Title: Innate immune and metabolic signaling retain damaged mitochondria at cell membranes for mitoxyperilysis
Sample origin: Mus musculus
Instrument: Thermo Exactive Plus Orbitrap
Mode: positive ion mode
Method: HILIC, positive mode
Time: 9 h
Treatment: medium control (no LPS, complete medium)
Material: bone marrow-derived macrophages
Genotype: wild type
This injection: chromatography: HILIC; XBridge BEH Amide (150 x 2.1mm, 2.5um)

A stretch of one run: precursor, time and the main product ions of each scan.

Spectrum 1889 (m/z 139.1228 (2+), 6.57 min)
55.0545[0.01]
56.0498[0.01]
57.0212[0.03]
57.0450[0.01]
58.0290[0.01]
68.0495[0.01]
68.9972[0.01]
70.0652[0.03]
79.0542[0.01]
81.0699[0.01]
84.0807[0.01]
93.0698[0.01]
94.0651[0.01]
96.0807[0.02]
97.0760[0.09]
98.0474[0.12]
98.0713[0.01]
98.0964[0.09]
110.0837[0.01]
111.0077[0.01]
111.0917[0.08]
122.0713[0.01]
122.0964[0.02]
124.0995[0.01]
139.1230[1.00]

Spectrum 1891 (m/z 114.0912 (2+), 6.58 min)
55.0545[0.01]
58.0654[0.04]
68.0496[0.01]
69.0700[0.04]
70.0652[0.03]
71.0686[0.01]
72.0808[0.18]
74.0475[0.02]
79.0542[0.04]
81.0573[0.01]
86.0600[0.06]
86.0964[0.02]
96.0808[0.05]
97.0648[0.03]
97.0841[0.02]
114.0914[1.00]

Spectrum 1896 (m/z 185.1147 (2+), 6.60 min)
51.4771[0.01]
53.7204[0.01]
55.9639[0.01]
56.0595[0.01]
58.0654[0.02]
70.0651[0.01]
72.0808[0.17]
74.9915[0.01]
82.4142[0.01]
86.0963[0.01]
91.6218[0.01]
98.0965[0.05]
111.4504[0.01]
114.0913[0.15]
124.9872[0.01]
126.1278[0.02]
130.0419[0.01]
141.1384[0.01]
141.2128[0.01]
142.1226[0.07]
168.1382[0.03]
185.1148[1.00]

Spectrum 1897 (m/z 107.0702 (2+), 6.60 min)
63.0443[0.02]
66.0340[1.00]
79.0543[0.07]
80.0494[0.04]
89.0597[0.25]
91.0542[0.02]

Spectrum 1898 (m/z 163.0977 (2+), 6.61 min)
54.0342[1.00]
55.0546[0.07]
57.0702[0.19]
81.0447[0.71]
82.0524[0.04]
89.0597[0.15]
122.0713[0.60]
123.0790[0.02]
136.0872[0.05]
140.0820[0.05]
163.0978[0.30]

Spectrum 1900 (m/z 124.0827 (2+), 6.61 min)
81.0528[0.40]
82.0525[0.39]
83.0240[0.27]
83.0559[0.55]
83.0603[1.00]

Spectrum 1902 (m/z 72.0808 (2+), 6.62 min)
54.0341[0.01]
55.0420[0.03]
55.0545[0.04]
57.0576[0.01]
72.0808[1.00]

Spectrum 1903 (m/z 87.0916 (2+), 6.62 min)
59.0494[0.01]
59.0606[0.04]
59.0687[0.01]
69.0699[0.01]
70.0652[0.41]
87.0917[1.00]

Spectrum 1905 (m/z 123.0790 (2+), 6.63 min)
78.0338[0.03]
80.0494[0.26]
82.0525[1.00]
96.0443[0.06]
123.0789[0.04]

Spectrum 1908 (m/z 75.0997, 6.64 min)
75.0554[0.01]
75.0998[1.00]

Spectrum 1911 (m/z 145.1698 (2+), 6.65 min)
57.0702[0.04]
58.0654[0.59]
62.9292[0.07]
72.0808[0.06]
89.0597[0.05]
100.1120[1.00]
121.9661[0.49]
145.1700[0.17]

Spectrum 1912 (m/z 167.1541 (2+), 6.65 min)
96.0807[0.02]
122.0964[0.11]
124.1121[0.05]
125.0822[1.00]
125.1073[0.03]
167.1543[0.49]

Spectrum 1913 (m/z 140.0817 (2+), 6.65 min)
57.0450[0.06]
58.0290[1.00]
81.0209[0.05]
98.0713[0.34]
99.0553[0.38]
122.0713[0.17]
140.0819[0.30]

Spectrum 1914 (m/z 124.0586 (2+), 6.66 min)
82.0526[0.28]
83.0239[0.20]
83.0559[0.31]
83.0603[0.75]
124.0588[1.00]

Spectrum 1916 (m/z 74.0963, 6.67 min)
74.0964[1.00]

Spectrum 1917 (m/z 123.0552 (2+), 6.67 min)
80.0495[0.10]
82.0526[0.61]
96.0443[0.02]
123.0553[1.00]

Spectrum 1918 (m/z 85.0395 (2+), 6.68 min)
67.0543[0.01]
85.0396[1.00]

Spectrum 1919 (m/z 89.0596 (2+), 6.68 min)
50.1738[0.03]
53.4896[0.03]
56.2349[0.02]
56.8053[0.03]
64.1767[0.03]
64.4525[0.03]
64.6058[0.03]
71.0686[0.05]
72.0445[0.15]
72.0808[0.08]
76.8274[0.03]
89.0597[1.00]
91.6219[0.04]
99.6547[0.03]

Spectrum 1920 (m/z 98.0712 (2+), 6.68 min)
54.0342[0.16]
56.0372[0.05]
56.0498[0.05]
57.0212[0.05]
57.0450[0.24]
70.0652[0.08]
71.0604[0.03]
81.0448[0.63]
81.0699[0.01]
98.0713[1.00]

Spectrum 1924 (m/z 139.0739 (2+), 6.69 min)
55.0546[0.07]
56.0498[0.07]
57.0212[0.22]
57.0450[0.06]
58.0290[0.10]
68.9972[0.14]
69.0700[0.06]
70.0652[0.23]
79.0543[0.05]
81.0448[0.05]
81.0699[0.10]
84.0808[0.07]
94.0652[0.07]
96.0808[0.20]
97.0761[0.76]
98.0475[1.00]
98.0713[0.09]
98.0965[0.78]
110.0839[0.08]
111.0077[0.09]
111.0917[0.78]
121.1012[0.06]
122.0713[0.05]
122.0964[0.20]
124.0995[0.09]
139.0743[0.21]

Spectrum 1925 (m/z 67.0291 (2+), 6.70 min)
67.0292[1.00]
67.0544[0.01]

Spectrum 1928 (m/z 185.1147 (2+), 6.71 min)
50.3198[0.01]
52.8605[0.01]
54.5042[0.01]
57.0910[0.01]
58.0653[0.01]
60.2221[0.01]
67.1731[0.01]
70.0652[0.04]
72.0808[0.21]
74.0964[0.01]
74.5157[0.01]
86.0964[0.01]
91.6224[0.04]
98.0966[0.04]
106.3677[0.01]
109.2293[0.01]
114.0914[0.16]
117.4037[0.01]
132.4447[0.01]
134.7491[0.01]
141.1386[0.05]
142.1227[0.05]
163.5936[0.01]
168.1384[0.02]
179.9135[0.01]
185.1149[1.00]
192.7914[0.01]

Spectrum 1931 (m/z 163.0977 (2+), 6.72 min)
54.0342[1.00]
55.0546[0.07]
57.0702[0.24]
81.0447[0.73]
82.0525[0.05]
83.0856[0.03]
89.0597[0.20]
101.0961[0.04]
107.0703[0.04]
122.0713[0.57]
123.0790[0.04]
136.0871[0.03]
140.0818[0.07]
163.0979[0.27]

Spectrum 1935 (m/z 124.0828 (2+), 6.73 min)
82.0525[0.28]
83.0240[0.31]
83.0560[0.52]
83.0604[1.00]

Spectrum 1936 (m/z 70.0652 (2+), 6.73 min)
53.0026[0.01]
53.0390[0.01]
55.0420[0.05]
68.0496[0.06]
70.0652[1.00]

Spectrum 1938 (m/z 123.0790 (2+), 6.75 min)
78.0339[0.02]
80.0495[0.21]
82.0526[1.00]
96.0444[0.05]
123.0790[0.05]

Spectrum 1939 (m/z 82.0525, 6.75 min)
54.0342[0.36]
55.0375[0.90]
66.8982[0.07]
67.0291[0.12]
82.0525[1.00]

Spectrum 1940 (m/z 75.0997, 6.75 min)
75.0554[0.01]
75.0998[1.00]

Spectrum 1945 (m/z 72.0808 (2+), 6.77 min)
54.0342[0.01]
55.0420[0.05]
55.0546[0.03]
57.0576[0.02]
72.0808[1.00]

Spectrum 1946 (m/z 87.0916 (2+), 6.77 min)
59.0494[0.01]
59.0606[0.04]
70.0652[0.39]
87.0917[1.00]

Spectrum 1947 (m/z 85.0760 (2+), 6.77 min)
67.0543[0.17]
68.0495[0.26]
85.0760[1.00]

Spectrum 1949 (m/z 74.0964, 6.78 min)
74.0965[1.00]

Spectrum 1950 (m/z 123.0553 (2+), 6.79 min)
78.0338[0.01]
80.0495[0.09]
82.0526[0.14]
96.0444[0.02]
106.0287[0.01]
123.0553[1.00]

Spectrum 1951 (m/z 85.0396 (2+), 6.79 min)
68.0496[0.01]
85.0396[1.00]

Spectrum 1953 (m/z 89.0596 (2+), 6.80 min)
54.5130[0.04]
57.0874[0.04]
59.4753[0.03]
60.0643[0.04]
63.2917[0.03]
68.2420[0.04]
70.1355[0.04]
70.9813[0.04]
71.0686[0.06]
72.0445[0.22]
85.0418[0.04]
86.0716[0.04]
89.0597[1.00]
91.6218[0.06]
94.8236[0.04]

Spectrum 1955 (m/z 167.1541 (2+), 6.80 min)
122.0965[0.09]
124.1122[0.04]
125.0822[1.00]
125.1074[0.03]
167.1543[0.46]

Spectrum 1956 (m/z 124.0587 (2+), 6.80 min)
60.0948[0.02]
76.9494[0.03]
81.0529[0.05]
81.0699[0.03]
82.0525[0.04]
83.0239[0.06]
83.0559[0.11]
83.0604[0.19]
91.6224[0.03]
97.7518[0.02]
124.0587[1.00]
129.4642[0.03]

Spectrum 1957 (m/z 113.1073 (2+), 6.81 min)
53.0389[0.03]
54.0342[0.04]
56.0498[0.05]
58.0654[0.06]
67.0544[0.02]
68.0495[0.03]
70.0652[0.91]
72.0444[0.02]
72.0808[0.05]
79.0543[0.04]
81.0447[0.02]
81.0573[0.03]
83.0604[0.16]
96.0808[1.00]
113.1073[0.76]

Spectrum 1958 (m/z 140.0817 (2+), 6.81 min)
57.0450[0.06]
58.0290[1.00]
81.0209[0.05]
98.0713[0.32]
99.0553[0.38]
122.0713[0.14]
140.0819[0.28]

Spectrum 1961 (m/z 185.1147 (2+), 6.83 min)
58.0654[0.02]
58.1909[0.01]
58.8628[0.01]
61.2377[0.01]
65.0947[0.01]
66.3287[0.01]
66.9504[0.01]
68.8703[0.01]
69.0699[0.01]
70.0652[0.05]
71.0491[0.01]
72.0808[0.26]
72.7453[0.01]
74.0964[0.01]
80.5688[0.01]
81.9725[0.01]
86.4709[0.01]
91.6218[0.04]
96.0807[0.01]
98.0965[0.06]
105.1887[0.01]
110.9288[0.01]
114.0914[0.17]
125.8793[0.01]
140.1071[0.02]
141.1386[0.04]
142.1229[0.04]
159.4824[0.01]
168.1382[0.02]
179.9286[0.01]
185.1149[1.00]
187.2739[0.01]
197.8432[0.01]
